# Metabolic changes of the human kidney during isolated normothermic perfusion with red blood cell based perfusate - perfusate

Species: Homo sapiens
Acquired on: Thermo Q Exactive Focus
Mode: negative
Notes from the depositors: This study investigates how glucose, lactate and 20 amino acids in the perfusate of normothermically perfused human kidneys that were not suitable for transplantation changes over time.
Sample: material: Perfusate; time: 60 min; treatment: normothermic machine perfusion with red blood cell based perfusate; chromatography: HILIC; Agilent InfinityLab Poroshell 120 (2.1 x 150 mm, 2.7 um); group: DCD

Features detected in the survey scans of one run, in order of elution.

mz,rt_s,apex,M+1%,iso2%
511.108,747,6.3e4,-,-
306.981,747,5.5e4,-,-
508.964,747,1.3e5,-,-
222.930,747,6.9e4,-,-
272.063,747,4.5e4,-,-
85.029,747,4.3e4,-,-
404.003,748,9.0e4,-,-
499.872,748,7.4e4,-,-
278.817,748,4.9e4,-,-
101.024,748,1.4e5,-,-
171.139,748,1.3e5,-,-
159.939,748,1.3e5,-,-
192.911,748,9.6e4,-,-
147.029,748,8.3e4,-,-
298.905,748,4.8e4,-,-
96.977,748,1.1e5,-,-
502.885,748,8.5e4,-,-
658.773,748,7.6e4,-,-
700.829,748,4.7e4,-,-
157.087,749,9.8e4,-,-
356.918,749,1.0e5,-,-
364.960,749,9.8e4,-,-
241.217,749,7.1e4,-,-
76.979,749,6.9e4,-,-
492.890,749,1.2e5,-,-
149.072,749,1.2e5,-,-
151.051,749,1.2e5,-,-
340.989,749,9.9e4,-,-
412.992,749,8.8e4,-,-
567.005,749,8.6e4,-,-
162.978,749,8.4e4,-,-
444.031,749,7.6e4,-,-
279.067,749,6.6e4,-,-
405.898,749,6.4e4,-,-
281.248,749,6.1e4,-,-
119.070,749,6.1e4,-,-
111.020,749,5.7e4,-,-
354.891,749,5.5e4,-,-
468.859,749,5.4e4,-,-
260.975,750,1.8e5,-,-
588.008,750,1.6e5,-,-
197.012,750,1.1e5,-,-
430.098,750,1.0e5,-,-
428.931,750,9.4e4,-,-
184.994,750,8.8e4,-,-
223.109,750,7.8e4,-,-
477.970,750,7.7e4,-,-
199.170,750,6.9e4,-,-
224.165,750,6.8e4,-,-
254.371,750,5.5e4,-,-
140.982,750,1.5e5,-,-
706.836,750,7.9e4,-,-
188.059,750,7.8e4,-,-
696.091,750,6.5e4,-,-
94.990,750,6.3e4,-,-
254.897,750,6.0e4,-,-
124.040,750,8.1e4,-,-
118.969,750,7.7e4,-,-
151.026,751,3.0e5,-,-
141.051,751,2.3e5,-,-
82.003,751,2.2e5,-,-
92.034,751,2.1e5,-,-
118.927,751,1.9e5,-,-
128.004,751,1.6e5,-,-
366.946,751,8.9e4,-,-
118.933,751,5.6e4,-,-
533.892,751,5.5e4,-,-
174.894,751,2.3e5,-,-
389.030,751,1.6e5,-,-
330.999,751,1.6e5,-,-
547.935,751,1.1e5,-,-
175.021,751,1.1e5,-,-
503.881,751,1.0e5,-,-
552.034,751,1.0e5,-,-
196.864,751,1.0e5,-,-
348.104,751,1.0e5,-,-
237.035,751,8.8e4,-,-
544.882,751,8.0e4,-,-
500.874,751,7.5e4,-,-
134.973,751,4.7e4,-,-
87.045,751,3.5e4,-,-
510.105,751,3.2e5,-,-
602.853,751,3.2e5,-,-
96.976,751,2.3e5,-,-
465.933,751,1.8e5,-,-
598.953,751,1.2e5,-,-
97.026,751,9.0e4,-,-
446.880,751,7.6e4,-,-
386.943,751,6.6e4,-,-
486.911,752,3.2e5,-,-
532.982,752,2.2e5,-,-
566.027,752,1.7e5,-,-
650.915,752,1.5e5,-,-
410.887,752,8.4e4,-,-
129.092,752,6.5e4,-,-
792.937,752,6.3e4,-,-
421.878,752,5.3e4,-,-
614.922,752,4.5e4,-,-
100.009,752,2.6e5,-,-
471.008,752,1.3e5,-,-
